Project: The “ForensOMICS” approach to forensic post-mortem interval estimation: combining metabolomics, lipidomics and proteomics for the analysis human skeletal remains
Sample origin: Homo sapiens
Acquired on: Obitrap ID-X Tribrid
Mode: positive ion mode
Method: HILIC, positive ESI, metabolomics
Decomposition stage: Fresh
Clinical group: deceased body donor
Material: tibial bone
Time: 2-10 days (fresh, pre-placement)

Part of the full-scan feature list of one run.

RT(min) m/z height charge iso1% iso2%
4.22 441.2450 8.1e4 - - -
4.22 154.0971 6.6e4 - - -
4.25 665.9195 1.9e5 - - -
4.25 567.3604 1.5e5 - - -
4.25 327.2005 1.4e5 - - -
4.25 139.0474 1.3e5 - - -
4.25 596.3761 1.3e5 - - -
4.25 300.1546 1.2e5 - - -
4.25 775.9845 1.2e5 - - -
4.25 534.3868 1.0e5 - - -
4.25 466.3284 9.3e4 1 29 -
4.25 467.2606 9.1e4 - - -
4.25 445.2875 8.7e4 - - -
4.25 880.6127 7.8e4 - - -
4.25 627.4347 6.9e4 - - -
4.25 924.6383 6.7e4 - - -
4.25 815.0760 6.7e4 - - -
4.25 275.1019 6.7e4 - - -
4.25 713.0079 6.6e4 - - -
4.25 892.5398 6.0e4 - - -
4.25 315.1656 5.6e4 - - -
4.25 965.7145 5.4e4 - - -
4.25 408.3679 5.4e4 - - -
4.25 729.5900 5.1e4 - - -
4.25 651.7885 5.0e4 - - -
4.25 936.5652 4.9e4 - - -
4.25 479.6429 4.8e4 - - -
4.25 247.1071 4.8e4 - - -
4.25 519.0411 4.8e4 3 84 -
4.25 305.3027 4.8e4 - - -
4.25 469.8618 4.6e4 - - -
4.25 886.0491 4.6e4 - - -
4.25 864.0358 4.4e4 - - -
4.25 788.4767 4.4e4 - - -
4.25 641.5378 4.4e4 - - -
4.26 494.8110 1.5e5 - - -
4.26 156.0763 1.0e5 - - -
4.26 312.1546 9.9e4 - - -
4.26 329.1811 6.3e4 - - -
4.26 158.1284 5.2e4 - - -
4.29 643.4044 2.9e5 1 26 -
4.29 756.0310 2.9e5 - - -
4.29 602.4413 1.9e5 - - -
4.29 800.0572 1.7e5 - - -
4.29 669.3229 1.5e5 1 36 -
4.29 582.0353 1.4e5 - - -
4.29 469.3599 1.0e5 - - -
4.29 721.5052 1.0e5 1 48 -
4.29 351.1635 1.0e5 - - -
4.29 378.1746 9.9e4 - - -
4.29 923.6354 8.5e4 - - -
4.29 866.0962 8.1e4 - - -
4.29 489.2425 7.9e4 - - -
4.29 848.5133 6.7e4 - - -
4.29 685.5637 6.6e4 - - -
4.29 365.1799 5.8e4 - - -
4.29 760.4615 5.6e4 - - -
4.29 467.8022 5.2e4 - - -
4.29 280.0960 5.1e4 - - -
4.29 445.7892 5.0e4 - - -
4.29 436.3990 4.8e4 - - -
4.29 356.1922 4.8e4 - - -
4.29 110.0597 4.5e4 - - -
4.31 483.3755 2.5e5 - - -
4.31 731.4566 1.8e5 2 88 -
4.31 621.7688 1.4e5 - - -
4.31 491.8748 1.3e5 - - -
4.31 464.3128 1.2e5 - - -
4.31 622.4396 1.0e5 - - -
4.31 666.4208 8.1e4 - - -
4.31 538.3440 7.4e4 - - -
4.31 625.7272 7.3e4 - - -
4.31 553.0194 6.8e4 - - -
4.31 470.2237 6.0e4 - - -
4.31 690.9953 5.7e4 - - -
4.31 238.1179 5.5e4 - - -
4.31 430.2640 5.4e4 - - -
4.31 863.5341 5.4e4 - - -
4.31 754.4732 5.3e4 - - -
4.31 337.1475 5.2e4 - - -
4.31 284.1599 5.0e4 - - -
4.31 580.9295 4.8e4 - - -
4.31 640.7374 4.6e4 - - -
4.31 844.5844 4.5e4 - - -
4.32 799.5550 1.7e5 1 46 -
4.32 592.7526 1.3e5 3 62 -
4.32 578.4125 1.1e5 - - -
4.32 705.0102 9.7e4 - - -
4.32 158.0919 9.0e4 - - -
4.32 778.5453 8.4e4 2 54 -
4.32 508.3750 6.4e4 - - -
4.32 841.5215 6.4e4 - - -
4.32 114.1022 6.1e4 - - -
4.32 357.1763 5.2e4 - - -
4.33 749.0359 1.2e5 - - -
4.33 858.5993 1.0e5 2 54 -
4.33 170.1282 1.0e5 - - -
4.33 423.2746 9.4e4 - - -
4.33 240.0948 8.7e4 - - -
4.33 567.6943 7.7e4 - - -
4.33 688.4329 7.5e4 - - -
4.33 414.2339 5.6e4 - - -
4.33 455.2605 5.6e4 - - -
4.33 556.4407 5.6e4 - - -
4.33 126.1021 5.5e4 - - -
4.33 130.1619 4.3e4 - - -
4.34 173.4614 6.6e4 - - -
4.35 732.4593 4.9e4 - - -
4.36 252.0947 6.7e4 - - -
4.36 735.0211 5.5e4 - - -
4.37 128.1066 2.2e5 - - -
4.37 687.9322 2.1e5 - - -
4.37 552.6847 1.6e5 - - -
4.37 880.1116 1.4e5 - - -
4.37 797.4959 1.2e5 2 80 -
4.37 594.9448 1.1e5 - - -
4.37 489.3135 1.0e5 - - -
4.37 194.1170 1.0e5 - - -
4.37 598.0836 7.9e4 - - -
4.37 637.1126 6.7e4 - - -
4.37 646.9688 6.5e4 - - -
4.37 653.4121 6.2e4 - - -
4.37 518.3189 5.9e4 - - -
4.37 624.9556 5.9e4 - - -
4.37 945.6490 5.8e4 - - -
4.37 602.9433 5.7e4 - - -
4.37 710.4922 4.8e4 - - -
4.37 137.0454 4.6e4 - - -
4.37 558.9159 4.4e4 - - -
4.40 762.5312 8.8e4 1 60 -
4.40 132.1015 8.5e4 - - -
4.40 393.2093 4.9e4 - - -
4.40 527.0403 4.3e4 - - -
4.41 115.0749 5.3e4 - - -
4.43 252.1084 5.7e4 - - -
4.44 343.0312 3.0e5 - - -
4.44 535.9006 2.7e5 - - -
4.44 279.0691 2.1e5 - - -
4.44 469.0245 1.9e5 - - -
4.44 371.1923 1.7e5 - - -
4.44 581.7007 1.7e5 - - -
4.44 814.5741 1.6e5 - - -
4.44 278.0613 1.5e5 - - -
4.44 553.7236 1.3e5 3 92 -
4.44 281.0672 1.3e5 - - -
4.44 307.1368 1.3e5 - - -
4.44 345.0291 1.2e5 - - -
4.44 582.3703 8.9e4 - - -
4.44 285.1549 8.5e4 - - -
4.44 300.0367 7.8e4 - - -
4.44 533.0248 7.0e4 - - -
4.44 100.0866 7.0e4 - - -
4.44 345.2307 6.8e4 - - -
4.44 363.1654 6.3e4 - - -
4.44 162.0082 6.2e4 - - -
4.44 837.0872 5.9e4 - - -
4.44 225.9937 5.7e4 - - -
4.44 268.1283 5.6e4 - - -
4.44 393.1742 5.5e4 - - -
4.44 178.1221 5.5e4 - - -
4.44 280.0592 5.1e4 - - -
4.44 583.7428 5.0e4 - - -
4.44 757.0340 4.5e4 - - -
4.44 155.1175 4.5e4 - - -
4.44 463.0784 4.4e4 - - -
4.46 433.0940 6.1e4 - - -
4.46 435.0916 4.7e4 - - -
4.47 200.1024 1.7e5 - - -
4.48 267.0038 3.2e5 1 12 64
4.48 221.0162 2.4e5 - - -
4.48 239.0329 2.2e5 - - -
4.48 552.3503 1.9e5 - - -
4.48 183.0759 1.7e5 - - -
4.48 775.4827 1.7e5 - - -
4.48 128.0814 1.6e5 - - -
4.48 528.4049 1.5e5 - - -
4.48 173.4594 1.5e5 - - -
4.48 405.0629 1.5e5 - - -
4.48 493.9838 1.4e5 - - -
4.48 876.6594 1.3e5 - - -
4.48 568.7336 1.3e5 - - -
4.48 471.0220 1.3e5 - - -
4.48 467.3002 1.2e5 - - -
4.48 223.0143 1.1e5 - - -
4.48 167.1174 9.8e4 - - -
4.48 534.3864 8.5e4 - - -
4.48 524.4509 8.3e4 - - -
4.48 413.0639 8.1e4 - - -
4.48 668.9820 7.1e4 - - -
4.48 822.5715 6.8e4 - - -
4.48 640.4025 6.8e4 - - -
4.48 381.9873 6.5e4 - - -
4.48 422.0520 6.4e4 - - -
4.48 946.1515 6.3e4 - - -
4.48 286.1754 6.3e4 - - -
4.48 407.0607 6.2e4 - - -
4.48 614.4822 6.0e4 - - -
4.48 489.1566 5.9e4 - - -
4.48 207.9958 5.8e4 - - -
4.48 885.5486 5.5e4 - - -
4.48 155.0811 5.3e4 - - -
4.48 641.5376 4.9e4 - - -
4.48 735.0212 4.8e4 - - -
4.48 172.1076 4.7e4 - - -
4.48 134.0709 4.6e4 - - -
4.48 369.1764 4.6e4 - - -
4.48 745.5845 4.5e4 - - -
4.48 771.5513 4.4e4 - - -
4.48 519.0411 4.4e4 - - -
4.52 254.1128 3.1e5 1 15 -
4.52 271.1394 2.4e5 1 11 -
4.52 777.5422 2.3e5 - - -
4.52 438.2972 1.8e5 - - -
4.52 690.4933 1.7e5 - - -
4.52 552.6851 1.6e5 - - -
4.52 682.9972 1.2e5 - - -
4.52 775.9847 1.1e5 - - -
4.52 197.0915 8.6e4 - - -
4.52 902.1239 8.4e4 - - -
4.52 329.1924 8.1e4 - - -
4.52 456.2447 7.6e4 - - -
4.52 109.0757 7.6e4 - - -
4.52 636.4443 7.2e4 3 113 -
4.52 380.3368 5.3e4 - - -
4.52 697.4384 4.6e4 - - -
4.53 173.4604 1.8e5 - - -
4.53 592.7526 1.5e5 - - -
4.53 533.3394 1.3e5 - - -
4.53 580.4279 1.2e5 - - -
4.53 568.7333 1.2e5 - - -
4.53 596.7112 1.2e5 - - -
4.53 182.0894 1.2e5 - - -
4.53 599.8803 1.1e5 - - -
4.53 329.1811 8.5e4 - - -
4.53 565.3581 8.1e4 - - -
4.53 316.1971 7.9e4 - - -
4.53 110.0596 7.0e4 - - -
4.53 555.8537 6.6e4 - - -
4.53 309.0952 6.1e4 - - -
4.53 342.2126 6.0e4 - - -
4.53 339.1658 5.9e4 - - -
4.53 295.2259 5.4e4 - - -
4.53 611.7205 5.3e4 - - -
4.53 651.7880 5.2e4 - - -
4.53 627.4350 5.1e4 - - -
4.53 103.9552 4.9e4 - - -
4.53 169.0967 4.9e4 - - -
4.53 641.7756 4.8e4 - - -
4.53 253.1287 4.7e4 - - -
4.53 566.4260 4.5e4 - - -
4.53 350.3258 4.5e4 - - -
4.55 143.0810 9.1e4 - - -
4.57 203.1384 6.8e4 - - -
4.57 192.0762 6.1e4 - - -
4.57 303.1988 5.7e4 - - -
4.58 181.1442 9.2e4 - - -
4.58 114.1021 6.1e4 - - -
4.59 482.3598 1.0e5 - - -
4.59 351.1635 7.9e4 - - -
4.59 695.4799 5.0e4 - - -
4.59 602.9426 4.5e4 - - -
4.60 195.1599 2.2e5 - - -
4.60 201.1592 1.1e5 - - -
4.60 722.5081 6.1e4 - - -
4.61 508.3245 1.9e5 3 87 -
4.61 567.0257 1.6e5 - - -
4.61 592.4181 1.5e5 - - -
4.61 478.9740 1.4e5 - - -
4.61 523.3343 1.3e5 - - -
4.61 563.7360 9.8e4 - - -
4.61 611.0519 7.7e4 3 135 -
4.61 494.3186 6.9e4 - - -
4.61 479.6423 6.8e4 - - -
4.61 312.1546 6.2e4 - - -
4.61 627.1006 6.2e4 - - -
4.61 133.0855 6.2e4 - - -
4.61 624.9556 5.9e4 - - -
4.61 626.0611 5.4e4 - - -
4.61 118.1222 5.4e4 - - -
4.61 184.1439 5.1e4 - - -
4.62 514.3891 7.2e4 - - -
4.62 945.6497 4.5e4 - - -
4.63 778.0440 2.8e5 - - -
4.63 835.5838 2.8e5 - - -
4.63 792.5610 2.5e5 - - -
4.63 491.3733 2.4e5 - - -
4.63 709.4436 2.2e5 - - -
4.63 607.0935 1.9e5 - - -
4.63 581.7007 1.9e5 - - -
4.63 144.1127 1.8e5 - - -
4.63 533.7168 1.8e5 3 89 -
4.63 858.0985 1.7e5 - - -
4.63 821.5679 1.5e5 - - -
4.63 721.5051 1.4e5 - - -
4.63 266.1105 1.4e5 - - -
4.63 920.6855 1.3e5 1 50 -
4.63 621.8930 1.3e5 - - -
4.63 843.5807 1.2e5 - - -
4.63 422.2007 1.2e5 - - -
4.63 549.0610 1.2e5 - - -
4.63 477.3091 1.1e5 - - -
4.63 244.1285 1.1e5 - - -
4.63 483.8773 9.7e4 - - -
4.63 651.1196 9.6e4 3 66 -
4.63 192.1378 9.3e4 - - -
4.63 800.5583 9.2e4 - - -
4.63 524.7075 8.3e4 - - -
4.63 612.4256 8.2e4 - - -
4.63 597.0453 8.2e4 - - -
4.63 397.2076 7.9e4 - - -
4.63 607.7623 7.6e4 - - -
4.63 281.1213 7.1e4 - - -
4.63 644.4569 7.0e4 - - -
4.63 400.2184 6.9e4 - - -
4.63 887.6072 6.7e4 2 74 -
4.63 550.9188 6.6e4 - - -
4.63 136.0753 6.4e4 - - -
4.63 804.4880 6.1e4 - - -
4.63 665.7954 6.1e4 - - -
4.63 820.5081 5.9e4 - - -
4.63 217.1050 5.8e4 - - -
4.63 385.3787 5.7e4 - - -
4.63 383.1923 5.7e4 - - -
4.63 815.0757 4.8e4 - - -
4.63 600.4673 4.5e4 - - -
4.63 274.2733 4.3e4 - - -
4.68 273.1914 1.2e5 - - -
4.68 285.1550 5.3e4 - - -
4.70 280.1262 4.5e4 - - -
4.70 159.0760 4.5e4 - - -
4.71 170.1283 2.3e5 - - -
4.71 456.1846 4.6e4 - - -
4.71 307.1369 4.4e4 - - -
4.71 216.0973 1.1e5 - - -
4.71 365.1430 1.0e5 - - -
4.71 199.0708 7.8e4 - - -
4.71 343.1608 4.6e4 - - -
4.72 377.1431 1.5e5 - - -
4.74 389.0906 4.6e4 - - -
4.75 355.1607 2.0e5 - - -
4.75 206.0394 1.4e5 - - -
4.75 329.1924 8.8e4 - - -
4.75 270.1441 8.7e4 - - -
4.75 337.1475 7.6e4 - - -
4.75 225.0952 6.9e4 - - -
4.75 378.1747 6.2e4 - - -
4.75 292.1261 5.6e4 - - -
4.75 356.1922 5.3e4 - - -
4.75 170.0919 4.7e4 - - -
4.75 385.1481 4.4e4 - - -
4.75 371.1922 4.4e4 - - -
4.75 363.1653 7.7e4 - - -
4.75 379.1607 4.3e4 - - -
4.77 183.0759 9.5e4 - - -
4.77 309.0952 4.7e4 - - -
4.78 226.1180 9.3e4 - - -
4.78 316.1971 4.7e4 - - -
4.79 492.2445 2.5e5 1 24 -
4.79 271.1394 1.6e5 - - -
4.79 514.2262 6.0e4 - - -
4.81 130.0971 1.3e5 - - -
4.85 192.1126 2.5e5 1 13 -
4.85 166.0718 1.9e5 - - -
4.85 442.2290 1.1e5 1 24 -
4.85 666.4206 7.1e4 - - -
4.85 651.1194 6.3e4 - - -
4.85 256.1284 5.8e4 - - -
4.85 344.1924 4.6e4 - - -
4.86 129.0847 2.3e5 - - -
4.86 173.4595 1.3e5 - - -
4.86 311.1704 1.1e5 - - -
4.86 137.0584 8.9e4 - - -
4.86 468.2444 6.1e4 - - -
4.86 245.1600 4.9e4 - - -
4.86 815.0761 4.4e4 - - -
4.87 351.1634 2.1e5 1 16 -
4.87 622.3945 4.8e4 - - -
4.88 312.1544 1.2e5 - - -
4.88 295.1369 5.2e4 - - -
4.89 330.1843 1.3e5 - - -
4.89 129.0784 1.0e5 - - -
4.89 330.1650 6.7e4 - - -
4.89 111.0549 5.8e4 - - -
4.89 713.0076 5.4e4 - - -
4.89 105.0654 5.2e4 - - -
4.91 554.3924 5.6e4 - - -
4.93 252.0948 2.5e5 - - -
4.93 199.1071 7.6e4 - - -
4.93 139.0862 4.6e4 - - -
4.93 283.0793 4.4e4 - - -
4.94 267.1056 3.0e5 - - -
4.94 174.1232 2.2e5 - - -
4.94 228.0972 1.7e5 - - -
4.94 171.1236 1.5e5 - - -
4.94 212.1024 1.4e5 - - -
4.94 279.1695 1.0e5 - - -
4.94 200.1024 5.3e4 - - -
4.94 213.0864 4.8e4 - - -
4.95 245.1853 7.1e4 - - -
4.95 230.1128 5.3e4 - - -
